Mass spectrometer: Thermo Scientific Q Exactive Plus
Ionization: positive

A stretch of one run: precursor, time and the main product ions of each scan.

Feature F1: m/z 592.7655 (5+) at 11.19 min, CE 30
productMz = [207.638, 219.122, 221.138, 221.640, 229.651, 237.076, 243.151, 243.652, 251.664, 256.163, 265.164, 265.664, 270.839, 273.677, 281.101, 283.174, 285.516, 287.177, 300.189, 309.190, 317.703, 327.202, 343.165, 344.169, 353.216, 397.241, 415.253, 467.235]
intensity = [17, 9, 100, 17, 24, 18, 43, 10, 26, 9, 34, 8, 11, 10, 11, 19, 14, 7, 8, 13, 7, 13, 40, 46, 8, 7, 8, 8]

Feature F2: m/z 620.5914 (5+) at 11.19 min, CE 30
productMz = [221.138, 221.640, 229.652, 243.152, 251.664, 265.164, 273.677, 283.175, 291.191, 295.691, 300.191, 309.191, 317.704, 320.542, 339.717, 353.217, 613.581, 613.783, 613.982, 614.183, 616.988, 617.188, 617.388, 617.587, 620.595, 700.936, 716.199, 828.514]
intensity = [100, 15, 34, 38, 30, 25, 22, 19, 13, 17, 14, 15, 15, 14, 18, 16, 25, 45, 27, 14, 34, 65, 44, 21, 17, 13, 12, 14]

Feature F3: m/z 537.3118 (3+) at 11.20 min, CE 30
productMz = [117.091, 124.081, 131.070, 133.086, 134.089, 146.094, 149.023, 155.099, 175.097, 177.112, 193.049, 194.053, 199.125, 207.639, 221.138, 229.652, 237.076, 238.079, 243.152, 251.664, 265.163, 281.102, 283.177, 325.128, 369.154, 678.917, 679.416, 687.435]
intensity = [4, 5, 5, 51, 2, 3, 24, 5, 4, 25, 64, 6, 8, 2, 12, 4, 100, 11, 4, 5, 4, 9, 3, 3, 3, 4, 3, 3]

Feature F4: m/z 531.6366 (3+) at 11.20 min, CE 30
productMz = [110.036, 117.091, 124.080, 131.070, 133.086, 134.089, 146.093, 149.023, 155.098, 175.096, 176.076, 177.112, 193.049, 194.053, 199.125, 207.638, 221.138, 229.651, 237.076, 238.079, 243.152, 251.664, 265.163, 281.102, 283.175, 325.128, 353.217, 369.155]
intensity = [28, 5, 8, 5, 58, 3, 3, 29, 5, 3, 3, 26, 59, 5, 10, 3, 16, 4, 100, 11, 5, 3, 3, 10, 4, 5, 2, 2]

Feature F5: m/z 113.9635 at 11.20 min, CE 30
productMz = [59.701, 64.675, 67.147, 67.453, 67.983, 72.988, 87.941, 97.422]
intensity = [14, 16, 16, 15, 100, 16, 16, 53]

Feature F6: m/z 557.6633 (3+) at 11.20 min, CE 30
productMz = [117.091, 124.080, 131.070, 133.086, 149.023, 155.099, 176.075, 177.112, 193.049, 194.053, 199.125, 221.138, 229.652, 237.076, 238.079, 243.151, 251.664, 265.164, 281.102, 325.128, 369.154, 700.932, 701.432, 709.445, 709.947, 722.944, 731.459, 731.959]
intensity = [3, 5, 4, 49, 34, 4, 3, 24, 96, 9, 7, 10, 4, 100, 11, 5, 4, 4, 8, 4, 4, 5, 4, 9, 4, 3, 5, 3]

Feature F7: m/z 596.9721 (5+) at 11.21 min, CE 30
productMz = [207.639, 219.123, 221.138, 221.640, 229.652, 235.118, 237.076, 243.152, 251.665, 265.164, 273.678, 283.175, 300.190, 309.191, 327.202, 353.218, 371.228, 590.163, 590.363, 593.367, 593.570, 593.769, 593.970, 596.975, 693.427, 738.455, 762.460, 872.534]
intensity = [13, 12, 100, 13, 27, 13, 8, 34, 21, 30, 17, 23, 12, 16, 16, 17, 8, 8, 16, 13, 29, 24, 9, 12, 8, 8, 8, 8]

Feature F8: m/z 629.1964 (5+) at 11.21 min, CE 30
productMz = [221.139, 229.652, 243.152, 251.665, 265.164, 273.678, 283.175, 285.516, 295.690, 309.191, 317.704, 327.202, 335.218, 353.217, 361.730, 622.388, 622.588, 622.786, 622.990, 625.793, 625.993, 626.194, 626.394, 626.595, 629.199, 723.445, 727.205, 744.964]
intensity = [100, 33, 33, 21, 22, 19, 16, 12, 13, 17, 21, 13, 12, 13, 13, 26, 52, 25, 14, 48, 94, 55, 28, 16, 16, 14, 18, 12]

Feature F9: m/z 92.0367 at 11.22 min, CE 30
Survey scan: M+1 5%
productMz = [52.019, 59.931, 89.002]
intensity = [77, 30, 100]

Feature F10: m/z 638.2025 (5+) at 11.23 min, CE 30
productMz = [221.138, 221.640, 229.651, 243.151, 251.665, 265.164, 273.678, 283.175, 285.515, 295.691, 309.190, 317.704, 327.201, 353.217, 621.311, 631.192, 631.393, 631.594, 631.796, 634.597, 634.799, 634.996, 635.200, 635.398, 638.205, 723.442, 749.223, 757.808]
intensity = [100, 17, 30, 37, 23, 24, 18, 20, 14, 14, 18, 17, 12, 14, 43, 20, 34, 28, 12, 52, 69, 44, 25, 20, 26, 12, 15, 13]

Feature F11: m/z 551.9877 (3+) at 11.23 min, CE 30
productMz = [117.091, 124.080, 131.070, 133.086, 134.089, 146.093, 149.023, 155.099, 176.075, 177.112, 193.049, 194.053, 198.088, 199.125, 207.638, 221.138, 229.651, 237.076, 238.079, 243.151, 251.664, 265.164, 281.102, 325.127, 369.155, 700.935, 709.445, 709.946]
intensity = [4, 4, 4, 48, 2, 3, 23, 4, 2, 25, 55, 5, 3, 6, 3, 13, 5, 100, 9, 4, 4, 3, 12, 4, 3, 3, 5, 3]

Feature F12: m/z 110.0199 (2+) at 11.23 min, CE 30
productMz = [67.946, 71.460, 97.421, 100.253, 112.097, 112.254, 116.001, 134.621, 160.557]
intensity = [100, 17, 48, 16, 16, 13, 15, 13, 19]

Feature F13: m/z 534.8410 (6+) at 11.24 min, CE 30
productMz = [221.138, 221.640, 229.652, 237.076, 239.148, 243.151, 243.652, 251.664, 265.164, 270.840, 273.677, 283.175, 285.515, 287.177, 295.691, 300.191, 309.191, 314.866, 327.200, 353.217, 371.227, 415.254, 459.280, 529.167, 547.334, 591.359, 608.383, 635.389]
intensity = [100, 21, 19, 18, 8, 44, 9, 21, 24, 11, 10, 22, 10, 7, 11, 10, 14, 9, 12, 12, 10, 10, 10, 8, 11, 8, 10, 9]

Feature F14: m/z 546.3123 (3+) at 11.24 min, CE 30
productMz = [117.091, 124.080, 131.070, 133.086, 134.089, 146.093, 149.023, 155.099, 164.104, 168.107, 175.096, 177.112, 193.049, 194.053, 199.125, 207.638, 221.138, 221.640, 229.651, 237.076, 238.079, 243.151, 251.665, 265.165, 273.677, 281.101, 283.174, 325.129]
intensity = [9, 18, 7, 100, 4, 7, 27, 10, 4, 7, 6, 57, 54, 5, 19, 6, 29, 4, 6, 91, 11, 14, 7, 10, 4, 17, 5, 5]

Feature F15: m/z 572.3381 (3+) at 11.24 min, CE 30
productMz = [124.080, 131.070, 133.086, 146.093, 149.023, 155.099, 177.112, 193.049, 194.053, 199.125, 221.138, 229.651, 237.076, 238.079, 243.152, 251.664, 265.165, 273.678, 281.102, 325.128, 369.154, 566.664, 722.944, 723.445, 731.458, 731.959, 753.471, 753.975]
intensity = [4, 3, 42, 3, 28, 3, 19, 68, 5, 5, 11, 5, 100, 10, 4, 5, 3, 3, 8, 4, 3, 3, 6, 4, 11, 8, 4, 3]

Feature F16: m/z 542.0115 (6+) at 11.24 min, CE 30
productMz = [229.652, 237.076, 243.151, 243.652, 251.664, 256.164, 265.164, 270.840, 273.678, 281.102, 283.175, 285.515, 300.191, 309.191, 314.866, 325.127, 327.201, 328.711, 339.718, 353.218, 371.228, 397.242, 415.253, 459.281, 481.608, 536.505, 591.364, 687.427]
intensity = [32, 100, 52, 16, 33, 15, 36, 21, 17, 16, 27, 16, 15, 23, 15, 13, 18, 14, 18, 20, 13, 16, 14, 13, 19, 13, 16, 15]

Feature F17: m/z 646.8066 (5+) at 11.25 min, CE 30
productMz = [221.640, 229.651, 243.151, 251.665, 265.164, 273.677, 283.174, 295.691, 309.190, 317.704, 327.202, 339.716, 353.217, 371.227, 450.201, 615.281, 639.997, 640.199, 640.399, 640.595, 643.405, 643.603, 643.804, 644.003, 644.201, 646.808, 749.212, 760.217]
intensity = [25, 34, 51, 24, 35, 24, 27, 13, 22, 18, 18, 16, 22, 14, 20, 46, 26, 43, 31, 19, 35, 100, 62, 43, 15, 24, 14, 15]

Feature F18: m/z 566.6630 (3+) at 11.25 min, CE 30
productMz = [117.091, 124.080, 131.070, 133.086, 146.094, 149.023, 155.099, 175.097, 176.075, 177.112, 193.049, 194.053, 199.125, 207.639, 221.138, 229.651, 237.076, 238.079, 243.151, 251.664, 265.165, 273.677, 281.102, 325.128, 369.153, 722.944, 731.456, 731.966]
intensity = [3, 6, 4, 49, 3, 24, 4, 3, 4, 22, 55, 4, 8, 3, 12, 4, 100, 11, 5, 5, 4, 3, 11, 4, 3, 3, 4, 3]

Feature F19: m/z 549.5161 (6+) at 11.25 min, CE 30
productMz = [229.652, 237.076, 243.151, 251.665, 256.165, 265.164, 270.840, 273.677, 283.175, 285.516, 295.690, 300.191, 305.866, 309.190, 314.865, 317.704, 327.200, 339.717, 353.217, 371.229, 415.254, 459.283, 543.839, 544.010, 547.332, 608.383, 652.411, 696.433]
intensity = [44, 27, 100, 39, 22, 60, 29, 33, 41, 33, 22, 27, 22, 33, 25, 21, 30, 27, 32, 23, 23, 23, 22, 32, 26, 25, 23, 25]

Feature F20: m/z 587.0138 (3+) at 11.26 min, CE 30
productMz = [124.081, 131.070, 133.086, 146.093, 149.023, 155.099, 175.097, 177.112, 193.049, 194.053, 199.125, 221.138, 229.652, 237.076, 238.079, 243.151, 251.664, 281.102, 325.128, 369.154, 581.339, 581.675, 744.958, 745.461, 753.470, 753.973, 775.482, 775.985]
intensity = [5, 5, 56, 3, 35, 4, 3, 24, 100, 7, 6, 12, 5, 100, 10, 5, 5, 9, 6, 4, 4, 4, 5, 4, 10, 6, 6, 4]

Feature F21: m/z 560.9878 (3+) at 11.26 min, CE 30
productMz = [117.091, 124.081, 131.070, 133.086, 134.089, 146.094, 149.023, 155.099, 168.107, 175.096, 177.112, 193.049, 194.053, 199.125, 207.638, 221.138, 221.640, 229.652, 237.076, 238.079, 243.151, 251.664, 265.164, 273.677, 281.102, 283.175, 325.129, 369.154]
intensity = [7, 13, 6, 89, 5, 9, 30, 9, 6, 5, 48, 49, 5, 18, 4, 26, 4, 5, 100, 10, 10, 5, 7, 4, 18, 6, 5, 3]

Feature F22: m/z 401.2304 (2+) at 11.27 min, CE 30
productMz = [67.920, 82.065, 84.081, 97.421, 121.088, 124.075, 126.091, 138.091, 148.112, 166.086, 167.090, 180.101, 181.105, 209.128, 231.641, 253.636, 254.151, 276.146, 276.647, 291.169, 303.170, 304.174, 329.187, 374.205, 387.214, 388.214, 511.291, 512.296]
intensity = [11, 4, 5, 5, 4, 15, 6, 5, 17, 73, 6, 100, 10, 4, 4, 5, 4, 11, 5, 17, 61, 8, 5, 11, 20, 4, 15, 5]

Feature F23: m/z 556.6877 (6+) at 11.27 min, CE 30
productMz = [229.652, 237.076, 238.079, 243.152, 251.664, 256.165, 265.164, 270.840, 273.678, 281.102, 283.175, 285.515, 295.691, 300.191, 309.190, 325.129, 327.201, 339.719, 353.216, 459.281, 501.960, 516.636, 547.333, 551.174, 551.345, 635.389, 709.444, 723.440]
intensity = [24, 100, 13, 39, 28, 11, 26, 10, 18, 20, 16, 13, 16, 13, 13, 13, 14, 10, 15, 11, 11, 13, 10, 12, 14, 12, 16, 12]

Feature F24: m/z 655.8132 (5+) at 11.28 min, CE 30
productMz = [229.651, 239.149, 243.151, 243.653, 251.665, 265.164, 270.840, 273.677, 283.174, 305.866, 309.191, 317.703, 327.201, 353.217, 371.228, 415.255, 459.282, 649.001, 652.211, 652.410, 652.609, 652.808, 655.812, 679.412, 723.439, 760.225, 760.478, 787.158]
intensity = [49, 20, 100, 22, 35, 75, 17, 17, 53, 17, 40, 17, 42, 26, 32, 24, 17, 51, 33, 86, 62, 33, 24, 17, 21, 17, 17, 22]

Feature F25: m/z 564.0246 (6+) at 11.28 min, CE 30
productMz = [237.076, 243.151, 251.664, 265.164, 270.839, 273.677, 283.174, 285.515, 295.691, 300.191, 309.191, 314.866, 317.705, 327.202, 335.218, 350.725, 353.216, 363.633, 371.228, 415.255, 547.333, 558.515, 558.686, 591.364, 608.387, 635.388, 679.415, 696.435]
intensity = [35, 100, 57, 65, 28, 32, 45, 39, 38, 38, 36, 24, 30, 30, 24, 22, 35, 22, 22, 22, 28, 27, 50, 22, 29, 32, 23, 24]

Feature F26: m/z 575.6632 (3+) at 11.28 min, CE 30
productMz = [124.080, 131.070, 133.086, 134.089, 146.094, 149.023, 155.099, 168.107, 175.096, 176.075, 177.112, 193.049, 194.053, 198.089, 199.125, 199.627, 207.639, 221.138, 229.652, 237.076, 238.079, 243.151, 251.664, 265.164, 281.102, 283.175, 325.127, 369.154]
intensity = [11, 7, 73, 3, 6, 24, 7, 4, 4, 3, 38, 48, 4, 3, 14, 3, 3, 21, 5, 100, 11, 8, 5, 7, 15, 4, 5, 3]

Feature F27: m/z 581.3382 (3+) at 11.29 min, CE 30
productMz = [124.081, 131.070, 133.086, 146.094, 149.023, 155.099, 168.107, 175.096, 176.075, 177.112, 193.049, 194.053, 199.125, 207.638, 221.138, 229.652, 237.076, 238.079, 243.151, 251.664, 255.088, 265.165, 273.676, 281.102, 283.174, 325.127, 369.155, 753.470]
intensity = [9, 7, 75, 5, 29, 6, 4, 4, 4, 37, 55, 5, 12, 3, 15, 6, 100, 10, 8, 7, 3, 5, 4, 15, 4, 6, 4, 6]

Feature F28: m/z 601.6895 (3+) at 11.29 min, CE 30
productMz = [124.081, 131.070, 133.086, 149.023, 155.099, 177.112, 193.049, 194.053, 199.125, 207.639, 221.138, 229.652, 237.076, 238.079, 243.151, 251.665, 273.677, 281.102, 325.128, 369.154, 596.014, 596.349, 766.970, 767.472, 775.484, 775.986, 776.488, 797.498]
intensity = [4, 3, 39, 24, 4, 19, 58, 5, 5, 3, 10, 4, 100, 11, 4, 4, 3, 10, 4, 4, 5, 3, 5, 4, 12, 8, 3, 3]

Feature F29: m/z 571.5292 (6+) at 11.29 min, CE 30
productMz = [237.076, 238.079, 243.151, 251.664, 256.164, 265.164, 270.840, 273.678, 281.102, 283.175, 295.691, 300.190, 309.191, 317.705, 325.128, 327.202, 353.217, 357.279, 371.228, 415.253, 516.635, 531.312, 565.856, 566.021, 635.385, 652.412, 679.415, 731.459]
intensity = [100, 12, 49, 27, 11, 33, 14, 19, 23, 24, 12, 13, 17, 16, 15, 14, 18, 13, 13, 12, 23, 17, 13, 16, 10, 11, 14, 15]

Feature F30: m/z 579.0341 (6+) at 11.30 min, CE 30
productMz = [243.151, 243.652, 251.665, 265.164, 270.840, 273.678, 283.174, 291.190, 295.692, 300.191, 309.191, 314.867, 327.201, 335.217, 339.717, 353.216, 371.227, 397.244, 415.254, 459.279, 503.306, 560.408, 573.193, 573.356, 635.387, 652.408, 679.418, 740.461]
intensity = [100, 26, 54, 73, 26, 53, 46, 24, 36, 35, 38, 28, 33, 26, 28, 40, 28, 24, 26, 25, 26, 26, 37, 25, 24, 34, 28, 26]

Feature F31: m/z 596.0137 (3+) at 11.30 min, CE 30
productMz = [124.080, 131.070, 133.086, 146.094, 149.023, 155.099, 175.096, 176.075, 177.112, 193.049, 194.053, 199.125, 221.138, 229.651, 237.076, 238.079, 243.151, 251.664, 265.165, 281.102, 283.174, 325.128, 369.155, 413.180, 766.969, 767.470, 775.481, 775.986]
intensity = [5, 4, 49, 4, 23, 4, 3, 3, 26, 49, 5, 7, 14, 5, 100, 9, 6, 4, 3, 13, 3, 6, 4, 3, 3, 3, 5, 4]

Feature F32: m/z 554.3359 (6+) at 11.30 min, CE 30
productMz = [229.651, 237.076, 238.079, 239.149, 243.151, 243.652, 251.664, 265.164, 281.102, 283.175, 285.514, 295.690, 309.191, 325.128, 327.203, 353.218, 357.279, 369.154, 371.227, 413.182, 415.252, 459.280, 503.305, 532.797, 547.331, 591.360, 828.520, 856.513]
intensity = [7, 100, 6, 5, 28, 9, 5, 21, 19, 17, 5, 5, 8, 14, 11, 5, 6, 8, 9, 5, 8, 6, 7, 5, 5, 6, 5, 11]

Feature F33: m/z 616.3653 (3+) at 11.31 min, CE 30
productMz = [131.070, 133.086, 149.023, 155.099, 175.096, 177.112, 193.049, 194.053, 199.125, 221.138, 229.652, 237.076, 238.079, 243.151, 251.664, 273.678, 281.102, 325.128, 369.154, 610.690, 611.024, 616.367, 788.984, 789.484, 797.497, 797.999, 798.500, 820.011]
intensity = [4, 44, 28, 4, 3, 21, 72, 8, 7, 11, 4, 100, 13, 4, 5, 3, 9, 6, 5, 4, 4, 3, 3, 3, 9, 9, 3, 3]

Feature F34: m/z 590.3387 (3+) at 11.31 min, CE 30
productMz = [124.081, 131.070, 133.086, 134.089, 146.094, 149.023, 155.099, 168.107, 175.096, 177.112, 190.120, 193.049, 199.125, 207.638, 221.138, 221.640, 229.652, 237.076, 238.079, 243.151, 243.653, 251.665, 265.165, 273.678, 281.102, 283.174, 325.128, 343.165]
intensity = [19, 9, 100, 6, 13, 14, 13, 9, 6, 55, 4, 32, 20, 7, 31, 5, 6, 60, 7, 15, 4, 7, 9, 4, 12, 7, 4, 11]

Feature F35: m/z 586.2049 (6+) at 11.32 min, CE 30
productMz = [243.152, 243.652, 251.664, 265.165, 270.840, 273.678, 281.102, 283.175, 285.515, 300.191, 309.191, 314.867, 317.704, 325.129, 327.201, 353.217, 415.254, 462.202, 463.209, 531.310, 545.984, 580.365, 580.529, 580.695, 580.868, 581.337, 696.436, 753.472]
intensity = [100, 26, 61, 67, 36, 49, 59, 54, 29, 27, 34, 30, 29, 40, 39, 41, 29, 47, 27, 49, 39, 31, 33, 30, 26, 30, 26, 30]

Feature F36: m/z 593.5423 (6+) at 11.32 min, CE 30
productMz = [251.665, 265.165, 270.840, 273.677, 283.174, 291.190, 295.691, 300.190, 309.192, 317.704, 327.203, 328.961, 349.894, 353.217, 371.228, 397.243, 415.253, 547.335, 587.705, 587.869, 588.033, 588.200, 590.707, 590.874, 635.390, 652.410, 679.416, 784.493]
intensity = [89, 100, 36, 62, 65, 28, 49, 32, 47, 52, 41, 30, 36, 49, 40, 31, 31, 29, 70, 95, 71, 29, 52, 50, 34, 50, 32, 33]

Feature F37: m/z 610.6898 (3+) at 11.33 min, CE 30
productMz = [131.070, 133.086, 134.089, 146.094, 149.023, 155.099, 168.107, 175.096, 177.112, 178.115, 193.049, 194.053, 199.125, 207.639, 221.138, 229.652, 237.076, 238.079, 243.151, 251.665, 265.165, 273.678, 281.102, 283.175, 325.128, 369.155, 797.500, 798.000]
intensity = [6, 78, 5, 6, 25, 8, 4, 5, 43, 4, 52, 6, 14, 4, 22, 7, 100, 12, 9, 6, 7, 5, 17, 5, 8, 4, 5, 5]

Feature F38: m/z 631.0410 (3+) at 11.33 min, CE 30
productMz = [131.070, 133.086, 149.023, 155.099, 176.075, 177.112, 193.049, 194.053, 199.125, 221.138, 229.652, 237.076, 238.079, 243.152, 251.665, 273.678, 281.102, 325.128, 369.154, 619.695, 625.366, 625.701, 631.042, 810.998, 811.498, 819.510, 820.012, 820.513]
intensity = [3, 38, 23, 3, 3, 20, 57, 6, 5, 10, 4, 100, 13, 4, 4, 3, 9, 5, 4, 3, 4, 4, 4, 3, 3, 10, 11, 4]

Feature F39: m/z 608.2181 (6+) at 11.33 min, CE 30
productMz = [251.664, 265.164, 270.841, 273.678, 283.175, 285.515, 295.692, 303.170, 304.174, 305.149, 309.192, 317.705, 327.201, 335.218, 350.723, 353.217, 397.241, 415.254, 591.360, 602.544, 602.711, 602.877, 605.383, 605.547, 652.406, 679.414, 696.434, 723.442]
intensity = [91, 93, 38, 59, 79, 51, 59, 91, 44, 39, 53, 55, 46, 41, 49, 58, 44, 35, 39, 64, 53, 43, 100, 72, 38, 35, 42, 40]

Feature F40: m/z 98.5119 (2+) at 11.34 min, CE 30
productMz = [55.055, 55.645, 56.613, 57.312, 57.935, 58.228, 58.900, 65.244, 68.390, 68.394, 70.066, 71.050, 72.938, 79.054, 81.070, 84.835, 87.004, 87.899, 90.948, 116.972, 116.994, 158.541, 181.862, 192.974]
intensity = [9, 6, 6, 7, 20, 7, 6, 7, 35, 6, 14, 19, 13, 34, 100, 7, 25, 8, 9, 9, 9, 7, 7, 7]

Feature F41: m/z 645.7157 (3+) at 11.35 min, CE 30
productMz = [133.086, 146.094, 149.023, 155.099, 177.112, 193.049, 194.053, 199.125, 207.638, 221.138, 229.652, 237.076, 238.079, 243.151, 251.665, 265.164, 273.678, 281.102, 325.128, 369.154, 634.037, 640.042, 640.377, 645.717, 833.011, 841.524, 842.025, 842.529]
intensity = [39, 3, 20, 3, 21, 54, 5, 6, 3, 13, 5, 100, 9, 5, 5, 3, 3, 12, 5, 5, 3, 6, 4, 8, 3, 13, 8, 4]

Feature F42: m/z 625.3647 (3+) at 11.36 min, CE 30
productMz = [131.070, 133.086, 146.094, 149.023, 155.099, 162.091, 168.107, 175.096, 177.112, 193.049, 199.125, 206.081, 221.138, 221.640, 229.652, 237.076, 238.079, 243.152, 251.665, 265.165, 277.155, 281.102, 283.175, 325.128, 482.226, 500.240, 607.308, 820.007]
intensity = [9, 100, 10, 20, 10, 9, 7, 7, 56, 47, 20, 17, 29, 6, 10, 87, 9, 12, 9, 8, 7, 16, 6, 8, 6, 5, 9, 5]

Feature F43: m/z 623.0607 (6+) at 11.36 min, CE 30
productMz = [265.165, 270.840, 273.678, 283.175, 285.515, 295.690, 299.140, 301.154, 309.191, 317.705, 320.541, 327.202, 353.218, 371.227, 397.244, 415.255, 468.212, 498.225, 587.284, 605.295, 617.222, 617.385, 620.057, 620.222, 620.386, 679.416, 723.440, 740.464]
intensity = [84, 47, 56, 56, 35, 27, 28, 31, 52, 29, 25, 37, 35, 33, 26, 24, 100, 33, 43, 77, 51, 70, 46, 50, 44, 31, 31, 26]

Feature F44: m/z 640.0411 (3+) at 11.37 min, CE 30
productMz = [133.086, 134.089, 146.094, 149.023, 155.099, 168.107, 175.096, 177.112, 180.102, 193.049, 194.053, 199.125, 207.639, 221.139, 221.640, 229.652, 237.076, 238.079, 243.152, 251.665, 265.165, 273.678, 281.102, 283.175, 303.170, 325.129, 369.154, 842.027]
intensity = [82, 5, 8, 24, 10, 7, 7, 45, 7, 54, 6, 14, 6, 28, 5, 7, 100, 14, 10, 7, 9, 5, 17, 6, 8, 9, 5, 5]

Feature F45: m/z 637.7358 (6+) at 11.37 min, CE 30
productMz = [265.165, 270.839, 273.678, 283.175, 285.515, 295.690, 300.191, 309.191, 327.200, 350.725, 353.218, 371.227, 397.243, 415.252, 503.306, 591.355, 631.900, 632.065, 632.229, 634.732, 634.898, 635.066, 635.391, 679.415, 696.437, 723.437, 726.455, 784.491]
intensity = [100, 30, 53, 54, 33, 36, 37, 56, 37, 27, 46, 37, 34, 26, 25, 28, 39, 79, 77, 98, 88, 33, 35, 29, 39, 31, 27, 25]

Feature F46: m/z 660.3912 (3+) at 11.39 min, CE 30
productMz = [146.094, 149.023, 155.099, 168.107, 175.096, 177.112, 193.049, 194.053, 199.125, 221.138, 229.652, 237.076, 238.079, 243.151, 251.665, 265.164, 273.677, 281.102, 283.174, 325.128, 369.154, 654.716, 655.051, 660.393, 855.527, 863.537, 864.038, 864.538]
intensity = [5, 21, 6, 4, 4, 28, 49, 5, 10, 17, 6, 100, 12, 7, 6, 5, 5, 18, 4, 7, 5, 5, 8, 8, 4, 10, 9, 4]

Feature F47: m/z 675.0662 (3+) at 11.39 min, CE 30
productMz = [146.094, 149.023, 155.099, 175.096, 177.112, 193.049, 194.053, 199.125, 221.138, 229.652, 237.076, 238.079, 243.151, 251.664, 265.164, 273.678, 281.102, 283.175, 325.128, 369.154, 669.392, 669.726, 670.060, 675.067, 877.038, 885.550, 886.050, 886.551]
intensity = [3, 20, 5, 3, 26, 49, 4, 8, 14, 5, 100, 10, 6, 5, 3, 4, 14, 3, 7, 5, 6, 5, 3, 11, 3, 10, 8, 4]

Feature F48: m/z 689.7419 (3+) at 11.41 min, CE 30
productMz = [146.093, 149.023, 155.099, 175.096, 176.075, 177.112, 193.049, 194.053, 199.125, 221.138, 229.651, 237.076, 238.079, 243.151, 251.664, 265.164, 273.678, 281.102, 325.128, 369.154, 678.400, 684.068, 684.402, 684.733, 689.743, 907.562, 908.064, 908.565]
intensity = [3, 23, 4, 3, 3, 23, 54, 6, 7, 12, 5, 100, 12, 5, 4, 3, 3, 16, 6, 5, 4, 6, 7, 3, 10, 9, 9, 4]

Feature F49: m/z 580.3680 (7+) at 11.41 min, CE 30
productMz = [281.102, 283.175, 285.516, 285.850, 287.177, 295.691, 300.191, 309.191, 314.867, 317.704, 325.129, 327.202, 339.716, 353.217, 369.155, 371.225, 397.244, 413.180, 415.255, 459.281, 503.310, 547.336, 575.789, 608.385, 652.405, 679.414, 696.437, 723.441]
intensity = [100, 61, 35, 18, 23, 31, 26, 39, 21, 26, 86, 47, 17, 25, 55, 21, 25, 22, 24, 22, 21, 28, 24, 21, 26, 18, 27, 18]

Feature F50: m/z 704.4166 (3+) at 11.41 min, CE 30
productMz = [146.094, 149.023, 155.099, 175.096, 177.112, 193.049, 194.052, 199.125, 207.638, 221.138, 229.652, 237.076, 238.079, 243.151, 251.664, 273.678, 281.102, 295.691, 325.128, 369.154, 693.071, 698.742, 699.076, 699.410, 704.419, 929.576, 930.077, 930.578]
intensity = [4, 23, 4, 3, 24, 59, 5, 7, 3, 12, 5, 100, 11, 5, 5, 4, 13, 3, 7, 6, 3, 8, 7, 4, 21, 10, 8, 4]

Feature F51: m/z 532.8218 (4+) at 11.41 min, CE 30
productMz = [149.023, 155.099, 175.096, 176.076, 177.112, 193.049, 194.052, 198.089, 199.125, 221.138, 229.652, 237.076, 238.079, 243.151, 251.665, 265.164, 281.102, 283.175, 325.128, 369.155, 413.179, 699.078, 704.418, 704.751, 705.087, 705.420, 929.569, 930.082]
intensity = [40, 8, 4, 6, 40, 95, 9, 3, 14, 21, 5, 100, 15, 8, 4, 7, 19, 5, 12, 9, 5, 4, 5, 9, 5, 4, 5, 5]
